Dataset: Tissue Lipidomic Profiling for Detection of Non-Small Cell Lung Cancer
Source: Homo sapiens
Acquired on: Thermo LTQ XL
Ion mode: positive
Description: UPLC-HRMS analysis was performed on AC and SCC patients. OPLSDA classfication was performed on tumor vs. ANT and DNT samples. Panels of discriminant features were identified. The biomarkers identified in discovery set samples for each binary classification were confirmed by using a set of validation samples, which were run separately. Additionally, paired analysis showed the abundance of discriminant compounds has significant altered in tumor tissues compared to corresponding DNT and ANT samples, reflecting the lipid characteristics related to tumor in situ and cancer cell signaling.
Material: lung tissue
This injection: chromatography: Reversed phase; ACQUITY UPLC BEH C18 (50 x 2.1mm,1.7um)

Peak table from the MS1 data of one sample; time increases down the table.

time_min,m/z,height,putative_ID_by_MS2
0.40,406.329,1.7e7,
0.44,162.112,1.9e8,
0.44,204.123,1.3e8,
0.44,424.164,6.1e7,
0.44,258.110,2.0e7,
0.44,527.158,1.8e7,
0.44,203.150,1.5e7,
0.48,104.107,2.6e8,
0.48,402.182,1.0e8,
0.48,440.138,3.1e7,
0.48,132.077,2.7e7,
0.48,116.071,1.8e7,
0.48,126.022,1.7e7,
0.48,291.070,1.2e7,
0.51,156.042,6.0e7,
0.51,137.046,5.3e7,
0.51,307.044,3.1e7,
0.51,221.186,3.0e7,
0.51,140.068,2.6e7,
0.51,185.960,1.9e7,
0.51,169.986,1.7e7,
0.51,201.934,1.5e7,
0.51,135.003,1.3e7,
0.51,175.002,1.3e7,
0.51,365.157,1.0e7,
0.51,112.896,1.0e7,
0.51,162.149,1.0e7,
0.51,409.183,9.9e6,
0.51,453.209,9.7e6,
0.51,159.028,9.6e6,
0.54,292.181,1.5e8,
0.54,123.055,4.4e7,
0.54,132.102,3.1e7,
0.54,222.029,2.1e7,
0.54,206.055,2.1e7,
0.54,447.108,2.1e7,
0.54,275.212,1.9e7,
0.54,218.211,1.5e7,
0.54,166.086,1.1e7,
0.54,238.063,1.1e7,
0.58,425.136,3.4e8,
0.58,409.162,4.7e7,
0.58,118.086,4.2e7,
0.58,246.242,2.3e7,
0.58,137.071,1.3e7,
0.58,228.196,1.2e7,
0.58,811.307,9.7e6,
0.61,387.180,1.8e8,
0.61,404.206,5.7e7,
0.61,437.193,4.2e7,
0.61,118.086,4.1e7,
0.61,414.215,2.8e7,
0.61,428.334,1.4e7,
0.61,479.359,1.3e7,
0.61,839.339,1.2e7,
0.61,148.060,1.2e7,
0.61,267.122,1.2e7,
0.63,318.300,3.7e8,
0.63,453.167,3.3e8,
0.63,415.211,2.4e8,
0.63,362.326,1.0e8,
0.63,432.238,8.5e7,
0.63,400.282,2.8e7,
0.63,384.308,2.7e7,
0.63,340.282,2.2e7,
0.63,356.256,2.0e7,
0.63,406.352,1.8e7,
0.63,444.308,1.8e7,
0.63,393.285,1.7e7,
0.63,376.259,1.2e7,
0.63,119.085,1.2e7,
0.63,281.138,9.9e6,
0.65,274.274,3.1e9,
0.65,230.248,1.2e8,
0.65,526.291,1.9e7,
0.65,290.268,1.6e7,
0.65,644.451,1.4e7,
0.69,287.244,1.7e8,
0.69,286.310,1.8e7,
0.69,274.289,1.4e7,
0.69,288.289,1.3e7,
0.69,126.103,1.1e7,
0.69,316.284,9.5e6,
0.69,460.269,9.4e6,
0.72,184.073,1.2e8,
0.72,272.258,6.3e7,
0.72,390.357,2.8e7,
0.72,254.248,1.8e7,
0.72,370.295,1.6e7,
0.75,302.305,2.6e8,
0.75,346.331,1.1e8,
0.75,280.263,3.8e7,
0.75,188.176,3.2e7,
0.75,336.229,2.0e7,
0.75,175.119,1.6e7,
0.75,361.273,1.2e7,
0.75,320.256,9.6e6,
0.75,621.302,9.4e6,
0.78,372.310,9.2e7,
0.78,296.258,4.8e7,
0.78,553.313,2.6e7,
0.78,576.410,2.3e7,
0.78,334.214,1.9e7,
0.78,278.247,1.7e7,
0.78,597.339,1.5e7,
0.78,620.436,1.4e7,
0.78,334.295,1.1e7,
0.82,488.358,5.3e7,
0.82,398.326,4.3e7,
0.82,465.261,4.3e7,
0.82,532.384,3.9e7,
0.82,509.287,3.8e7,
0.82,449.287,1.2e7,
0.82,149.023,9.8e6,
0.84,444.332,7.3e7,
0.84,400.305,6.3e7,
0.84,421.235,3.9e7,
0.84,356.279,3.0e7,
0.84,416.337,3.0e7,
0.84,468.308,2.9e7,LPC 14:0; C22H46NO7P [M+H]+
0.84,448.342,1.9e7,
0.84,377.208,1.5e7,
0.84,383.279,1.4e7,
0.84,405.261,1.2e7,
0.86,284.294,1.2e8,
0.86,494.324,8.5e7,
0.86,544.339,6.2e7,
0.86,112.087,5.7e7,
0.86,424.342,4.7e7,
0.86,442.352,2.0e7,
0.86,368.425,1.6e7,
0.86,386.326,1.6e7,
0.86,266.284,9.5e6,
0.89,520.339,9.4e7,
0.89,502.292,3.5e7,
0.89,298.274,2.5e7,
0.92,300.289,1.5e8,
0.92,282.279,1.3e8,
0.92,374.363,7.7e7,
0.92,284.331,4.6e7,
0.92,418.389,1.9e7,
0.92,482.324,1.5e7,
0.92,450.358,1.1e7,
0.95,330.336,2.0e8,
0.95,400.378,3.8e7,
0.95,298.347,2.8e7,
0.95,342.373,1.4e7,
0.95,546.355,1.2e7,
0.95,555.292,1.0e7,
0.99,400.342,8.1e8,
0.99,356.352,8.9e7,
1.02,550.446,8.4e7,
1.02,600.467,1.1e7,
1.02,531.274,9.5e6,
1.04,426.357,1.8e8,
1.04,556.441,9.9e6,
1.06,534.295,2.6e7,
1.06,444.368,2.5e7,
1.06,512.415,9.9e6,
1.10,496.340,1.4e9,
1.10,518.321,3.2e7,
1.10,452.373,2.1e7,
1.10,991.671,2.1e7,
1.10,468.389,1.1e7,
1.13,522.355,1.8e8,
1.13,454.292,1.0e8,
1.13,674.462,3.5e7,
1.13,286.310,3.1e7,
1.16,414.357,4.1e7,
1.16,254.248,1.2e7,
1.19,480.308,5.6e7,
1.23,534.451,9.5e7,
1.23,480.344,3.8e7,
1.23,482.405,9.6e6,
1.25,601.334,4.0e7,
1.25,402.394,3.0e7,
1.25,312.362,2.2e7,
1.25,559.519,1.7e7,
1.25,360.347,1.0e7,
1.26,280.264,2.2e8,
1.26,358.368,9.1e7,
1.26,326.378,8.0e7,
1.26,482.360,7.0e7,
1.26,583.324,5.3e7,
1.26,263.237,2.8e7,
1.26,510.355,2.2e7,
1.26,504.404,1.6e7,
1.26,341.305,1.1e7,
1.30,438.298,1.6e8,
1.30,526.314,2.7e7,
1.30,508.376,2.2e7,
1.30,533.431,1.4e7,
1.33,464.313,3.0e7,
1.33,440.314,1.8e7,
1.36,428.373,5.3e8,
1.36,408.293,5.7e7,
1.40,454.389,5.3e7,
1.47,256.263,1.4e8,
1.47,480.404,2.2e7,
1.47,460.414,9.8e6,
1.51,524.371,5.6e8,
1.51,1047.734,2.8e7,
1.51,452.312,1.2e7,
1.54,314.341,1.0e7,
1.58,563.551,1.8e8,
1.58,265.252,2.6e7,
1.58,550.386,9.3e6,
1.61,282.279,1.2e9,
1.61,482.324,2.2e8,
1.61,344.261,4.8e7,
1.61,442.389,4.0e7,
1.61,963.640,1.3e7,
1.70,508.376,2.7e7,
1.70,228.196,1.5e7,
1.80,510.392,3.4e7,
1.83,466.329,1.3e8,
1.87,688.369,1.3e7,
1.90,413.323,1.6e7,
1.92,456.405,1.5e8,
1.92,468.345,1.8e7,
1.96,482.420,2.1e7,
2.05,558.437,2.0e8,
2.10,508.436,1.7e7,
2.14,567.582,1.3e7,
2.16,284.295,1.6e8,
2.18,593.598,2.6e7,
2.18,552.402,1.5e7,
2.20,310.310,2.8e8,
2.20,619.613,4.4e7,
2.26,716.400,1.5e7,
2.35,336.326,1.4e7,
2.39,456.441,3.0e7,
2.64,565.404,1.2e7,
2.66,431.179,6.5e7,
2.77,441.355,1.4e7,
2.85,484.436,5.0e7,CAR 22:0; C29H57NO4 [M+H]+
2.85,510.452,3.4e7,
3.02,536.467,1.3e7,
3.08,955.569,1.2e7,
3.09,934.640,1.0e8,
3.09,939.595,1.7e7,
3.15,121.122,9.5e6,
3.17,312.326,2.8e7,
3.17,649.660,1.2e7,
3.19,338.342,2.9e8,
3.19,675.676,5.1e7,
3.21,606.449,1.9e7,
3.21,580.433,9.5e6,
3.35,484.472,4.3e7,
3.35,498.451,1.9e7,
3.35,632.464,1.4e7,
3.39,884.543,1.7e7,
3.41,485.476,1.4e7,
3.46,642.436,3.9e7,
3.54,406.329,1.9e7,
3.60,650.475,1.2e7,
3.62,673.527,1.8e7,
3.62,860.543,1.4e7,
3.64,592.470,3.9e7,
3.66,566.454,2.2e7,
3.70,385.273,1.9e7,
3.72,836.543,2.6e7,
3.74,536.503,1.6e7,
3.76,384.347,1.9e7,
3.76,556.529,9.8e6,
3.78,538.483,4.4e7,
3.78,365.105,1.0e7,
3.80,512.467,9.4e7,
3.87,670.467,3.5e7,
3.95,886.558,1.2e7,
3.97,429.373,1.4e7,
3.97,661.527,9.7e6,
4.01,752.522,1.5e7,
4.01,676.491,1.2e7,
4.05,337.273,2.2e7,
4.07,788.543,9.5e6,
4.09,556.530,2.5e7,
4.09,828.553,1.2e7,
4.11,634.480,3.8e7,
4.15,608.465,6.0e7,
4.15,580.470,1.2e7,
4.15,719.569,1.2e7,
4.18,878.569,9.7e6,
4.30,121.122,1.5e7,
4.30,526.483,1.4e7,
4.34,717.553,1.1e7,
4.36,512.504,7.3e8,
4.36,702.506,5.2e7,
4.38,722.532,3.8e7,
4.38,670.467,2.2e7,
4.42,778.537,6.8e7,
4.42,838.558,3.3e7,
4.42,385.273,1.7e7,
4.42,821.531,1.1e7,
4.44,538.519,4.2e7,
4.46,121.122,1.5e7,
4.48,854.568,8.1e7,
4.48,516.425,1.1e7,
4.50,804.553,9.0e7,
4.50,766.537,9.6e6,
4.51,675.544,6.9e8,
4.51,697.524,2.3e7,
4.51,690.506,9.7e6,
4.57,678.507,5.6e8,
4.57,700.488,1.6e7,
4.59,750.563,1.9e7,
4.67,701.559,6.8e8,
4.67,728.522,1.3e8,
4.67,814.559,9.9e6,
4.71,754.537,2.4e8,
4.71,594.485,3.4e7,
4.71,772.548,1.1e7,
4.73,121.122,1.5e7,
4.73,622.480,9.5e6,
4.77,830.568,1.6e8,
4.79,762.506,2.0e7,
4.81,121.122,1.4e7,
4.83,623.503,5.6e7,
4.83,900.558,5.4e7,
4.83,856.584,3.3e7,
4.83,883.532,2.3e7,
4.83,748.548,1.2e7,
4.85,704.522,9.0e8,
4.85,339.289,2.8e7,
4.85,337.273,2.4e7,
4.85,773.529,9.5e6,
4.87,790.557,1.8e7,
4.88,774.564,1.1e7,
4.90,1153.719,1.7e7,
4.92,808.512,1.9e7,
4.96,540.498,2.0e7,
5.02,792.552,2.9e7,
5.02,122.081,1.7e7,
5.02,788.588,1.0e7,
5.04,677.559,7.3e7,
5.04,752.520,2.8e7,
5.04,778.535,1.9e7,
5.04,726.504,1.5e7,
5.04,795.514,1.4e7,
5.06,806.569,9.1e8,
5.06,365.105,3.8e7,
5.06,828.549,1.6e7,
5.06,802.535,1.4e7,
5.06,205.068,1.2e7,
5.06,708.554,1.1e7,
5.08,730.538,1.5e9,
5.08,756.553,8.8e8,
5.08,716.522,6.0e7,
5.08,788.521,3.3e7,
5.08,122.081,2.9e7,
5.08,712.490,1.6e7,
5.08,742.537,1.6e7,
5.10,339.289,2.8e7,
5.10,549.487,2.3e7,
5.10,369.351,1.9e7,
5.10,688.490,1.7e7,
5.12,780.554,1.3e9,
5.12,738.506,8.4e7,
5.12,184.073,6.1e7,
5.12,859.532,2.2e7,
5.12,840.573,1.0e7,
5.14,732.544,1.7e8,
5.14,599.503,6.2e7,
5.14,876.558,4.1e7,
5.15,689.559,6.3e8,
5.19,692.522,3.7e8,
5.23,625.518,2.8e7,
5.27,902.574,2.4e7,
5.27,885.548,9.3e6,
5.29,782.569,7.5e8,
5.33,715.574,1.3e7,
5.37,882.599,1.4e7,
5.39,768.553,1.3e8,
5.42,636.495,1.5e7,
5.42,121.122,1.3e7,
5.42,714.506,1.1e7,
5.44,584.561,1.3e7,
5.46,852.559,1.9e7,
5.46,835.532,1.1e7,
5.48,719.570,5.8e7,
5.48,794.568,4.4e7,
5.48,575.503,2.8e7,
5.52,718.538,3.0e8,
5.54,822.600,9.5e6,
5.56,764.521,2.9e7,
5.60,536.165,2.0e7,
5.60,790.574,1.1e7,
5.62,744.553,1.6e8,
5.62,765.525,1.4e7,
5.64,586.438,1.4e7,
5.69,806.570,1.5e9,
5.69,764.558,3.4e7,
5.69,828.550,1.5e7,
5.75,1194.817,2.1e7,
5.75,740.522,1.7e7,
5.77,832.584,2.1e8,
5.77,858.600,7.0e7,
5.77,770.568,3.9e7,
5.77,121.122,1.2e7,
5.81,601.519,3.1e7,
